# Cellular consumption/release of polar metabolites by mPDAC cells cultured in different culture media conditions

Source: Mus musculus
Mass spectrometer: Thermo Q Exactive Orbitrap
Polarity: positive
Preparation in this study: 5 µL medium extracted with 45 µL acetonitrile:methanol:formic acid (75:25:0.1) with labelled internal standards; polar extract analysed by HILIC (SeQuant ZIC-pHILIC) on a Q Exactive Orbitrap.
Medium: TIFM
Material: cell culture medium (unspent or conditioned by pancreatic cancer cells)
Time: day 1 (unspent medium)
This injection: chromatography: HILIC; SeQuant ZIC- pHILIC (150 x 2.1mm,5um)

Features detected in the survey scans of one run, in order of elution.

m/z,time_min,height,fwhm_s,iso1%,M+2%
199.149,2.48,1.7e5,6,-,-
682.469,2.48,1.6e5,5,-,-
193.157,2.48,1.4e5,7,-,-
261.132,2.48,1.4e5,7,-,-
212.165,2.48,1.2e5,6,-,-
198.113,2.48,9.6e4,11,-,-
321.132,2.50,7.9e5,10,16,-
165.114,2.50,5.2e5,10,-,-
205.147,2.50,2.9e5,7,-,-
340.260,2.50,2.7e5,7,-,-
430.390,2.50,2.7e5,30,-,-
354.140,2.50,1.8e5,6,-,-
121.097,2.50,1.8e5,6,-,-
165.076,2.50,1.7e5,6,-,-
228.124,2.50,1.7e5,26,-,-
218.139,2.50,1.6e5,5,-,-
246.171,2.50,1.5e5,19,-,-
320.207,2.50,1.3e5,5,-,-
216.160,2.50,1.2e5,6,-,-
712.578,2.50,1.1e5,19,-,-
201.160,2.50,1.1e5,11,-,-
201.113,2.50,1.0e5,7,-,-
225.124,2.50,1.0e5,13,-,-
359.096,2.50,1.0e5,5,-,-
282.119,2.50,9.5e4,6,-,-
262.144,2.50,9.2e4,10,-,-
407.431,2.50,8.7e4,13,-,-
280.176,2.50,8.4e4,5,-,-
191.165,2.50,7.8e4,5,-,-
261.122,2.52,8.4e5,12,13,-
184.061,2.52,6.4e5,10,-,-
438.437,2.52,3.0e5,28,-,-
266.197,2.52,2.4e5,10,-,-
683.544,2.52,2.3e5,19,44,-
149.119,2.52,2.2e5,11,-,-
202.087,2.52,1.7e5,8,-,-
159.511,2.52,1.6e5,14,-,-
374.172,2.52,1.5e5,8,-,-
619.528,2.52,1.3e5,22,-,-
133.086,2.52,1.2e5,7,-,-
526.433,2.52,1.2e5,11,-,-
166.050,2.52,1.0e5,10,-,-
173.129,2.52,9.8e4,7,-,-
456.245,2.52,8.8e4,13,-,-
276.181,2.52,7.3e4,14,-,-
302.148,2.54,2.1e5,13,-,-
335.358,2.54,2.0e5,29,-,-
204.124,2.54,1.8e5,16,-,-
279.145,2.54,1.8e5,7,-,-
985.276,2.54,9.4e4,23,-,-
174.909,2.54,9.0e4,8,-,-
138.092,2.54,8.5e4,27,-,-
222.113,2.54,7.9e4,12,-,-
360.181,2.54,7.2e4,8,-,-
154.087,2.54,6.0e4,14,-,-
194.085,2.56,8.8e5,41,10,-
280.166,2.56,4.0e5,12,19,-
169.134,2.56,2.0e5,22,-,-
739.607,2.56,1.4e5,17,-,-
186.113,2.56,1.4e5,8,-,-
174.113,2.56,1.2e5,17,-,-
160.097,2.56,1.1e5,35,-,-
296.171,2.56,9.6e4,8,-,-
100.076,2.56,9.4e4,19,-,-
245.150,2.56,7.3e4,39,-,-
416.375,2.56,6.1e4,17,-,-
82.048,2.56,5.7e4,56,-,-
158.082,2.58,1.5e5,17,-,-
213.095,2.58,7.2e4,6,-,-
431.394,2.58,6.9e4,14,-,-
139.051,2.60,6.1e4,31,-,-
807.670,2.60,4.2e4,12,-,-
190.128,2.62,3.6e5,17,-,-
587.341,2.62,1.1e5,10,-,-
298.091,2.62,1.1e5,8,-,-
273.038,2.62,9.7e4,11,-,-
615.372,2.62,8.0e4,8,-,-
247.167,2.62,7.1e4,16,-,-
125.091,2.62,6.7e4,24,-,-
168.077,2.62,6.6e4,21,-,-
455.336,2.62,5.3e4,7,-,-
104.074,2.62,4.8e4,8,-,-
158.118,2.62,4.6e4,25,-,-
227.176,2.64,3.5e5,16,15,-
113.071,2.64,3.0e5,42,-,-
188.121,2.64,2.8e5,12,-,-
145.098,2.64,1.2e5,42,-,-
142.087,2.64,8.3e4,11,-,-
342.203,2.64,8.0e4,22,-,-
842.712,2.64,4.1e4,11,-,-
114.092,2.66,4.9e5,13,-,-
491.139,2.66,2.0e5,10,-,-
127.087,2.66,1.9e5,37,-,-
172.097,2.66,1.7e5,27,-,-
212.085,2.66,9.1e4,28,-,-
356.373,2.66,7.5e4,53,-,-
89.079,2.66,6.5e4,35,-,-
103.087,2.66,5.6e4,45,-,-
147.064,2.66,5.1e4,8,-,-
164.092,2.66,4.9e4,40,-,-
242.285,2.66,4.0e4,24,-,-
124.087,2.68,8.2e5,49,-,-
214.091,2.68,5.3e5,49,8,-
234.078,2.68,3.7e5,34,13,-
125.071,2.68,3.4e5,39,-,-
212.106,2.68,7.0e4,20,-,-
403.362,2.68,5.4e4,28,-,-
179.127,2.68,5.0e4,17,-,-
840.697,2.68,4.8e4,52,-,-
141.066,2.68,4.2e4,18,-,-
228.233,2.68,3.8e4,48,-,-
152.111,2.70,5.8e5,19,-,-
332.332,2.70,5.5e5,72,-,-
208.064,2.70,1.1e5,13,-,-
188.129,2.70,8.0e4,40,-,-
239.080,2.70,7.6e4,16,-,-
252.145,2.70,6.4e4,11,-,-
310.238,2.70,5.8e4,48,-,-
139.018,2.70,5.4e4,35,-,-
130.062,2.70,4.5e4,34,-,-
201.088,2.72,5.1e4,51,-,-
106.077,2.72,4.5e4,21,-,-
383.305,2.72,4.0e4,10,-,-
173.129,2.72,3.8e4,15,-,-
104.074,2.74,5.5e4,13,-,-
226.084,2.74,5.4e4,13,-,-
235.118,2.74,3.8e4,18,-,-
177.070,2.74,3.8e4,7,-,-
255.129,2.76,4.4e4,15,-,-
351.380,2.76,4.3e4,10,-,-
107.081,2.76,4.2e4,12,-,-
224.129,2.76,3.7e4,30,-,-
154.045,2.78,9.4e4,54,-,-
133.076,2.78,6.8e4,17,-,-
424.042,2.78,4.7e4,7,-,-
106.046,2.78,4.5e4,35,-,-
315.159,2.78,3.6e4,10,-,-
151.097,2.81,9.5e5,15,6,-
180.125,2.81,1.4e5,16,-,-
137.091,2.81,1.2e5,24,-,-
147.081,2.81,9.3e4,23,-,-
136.043,2.81,8.5e4,33,-,-
134.082,2.81,8.0e4,51,-,-
208.134,2.81,5.0e4,41,-,-
142.117,2.81,4.5e4,27,-,-
168.124,2.83,9.2e5,15,9,-
214.253,2.83,8.1e4,34,-,-
206.139,2.83,7.1e4,23,-,-
221.101,2.83,6.4e4,12,-,-
405.200,2.83,4.7e4,48,-,-
208.119,2.83,4.3e4,13,-,-
148.097,2.85,1.2e5,45,-,-
413.109,2.85,9.6e4,16,-,-
213.124,2.85,5.5e4,40,-,-
309.116,2.85,5.3e4,11,-,-
104.067,2.85,5.1e4,31,-,-
177.124,2.85,4.6e4,13,-,-
115.123,2.85,4.2e4,41,-,-
141.079,2.87,4.2e5,16,-,-
310.132,2.87,1.4e5,16,-,-
213.074,2.87,5.2e4,17,-,-
163.098,2.87,3.8e4,6,-,-
308.131,2.89,5.6e5,16,-,-
311.130,2.89,3.3e5,16,-,-
294.207,2.89,6.0e4,39,-,-
638.030,2.89,5.0e4,11,-,-
307.128,2.89,3.9e4,12,-,-
165.106,2.89,3.9e4,22,-,-
413.267,2.89,3.7e4,28,-,-
187.061,2.89,3.7e4,15,-,-
400.888,2.91,8.3e4,42,-,-
146.111,2.93,8.1e4,24,-,-
424.006,2.93,6.7e4,7,-,-
208.155,2.95,1.5e5,19,-,-
156.077,2.95,8.2e4,31,-,-
220.150,2.95,5.5e4,12,-,-
293.158,2.95,5.1e4,8,-,-
281.150,2.97,8.1e4,21,-,-
199.108,2.97,4.1e4,42,-,-
163.108,2.97,4.0e4,18,-,-
213.094,2.97,3.8e4,24,-,-
814.690,2.97,3.7e4,8,-,-
322.911,2.99,6.1e4,46,-,-
265.119,2.99,5.2e4,15,-,-
117.066,2.99,3.7e4,38,-,-
143.155,3.01,9.2e4,48,-,-
187.109,3.03,3.8e4,12,-,-
149.102,3.05,1.9e5,24,-,-
362.291,3.09,5.1e4,38,-,-
638.043,3.09,4.9e4,8,-,-
685.578,3.11,4.5e4,6,-,-
437.195,3.11,4.3e4,11,-,-
673.672,3.11,4.1e4,6,-,-
438.437,3.13,1.7e5,7,-,-
123.050,3.13,1.1e5,11,-,-
687.578,3.13,7.0e4,13,-,-
373.296,3.13,4.3e4,16,-,-
424.038,3.13,4.2e4,6,-,-
437.433,3.13,4.0e4,8,-,-
536.214,3.13,3.8e4,23,-,-
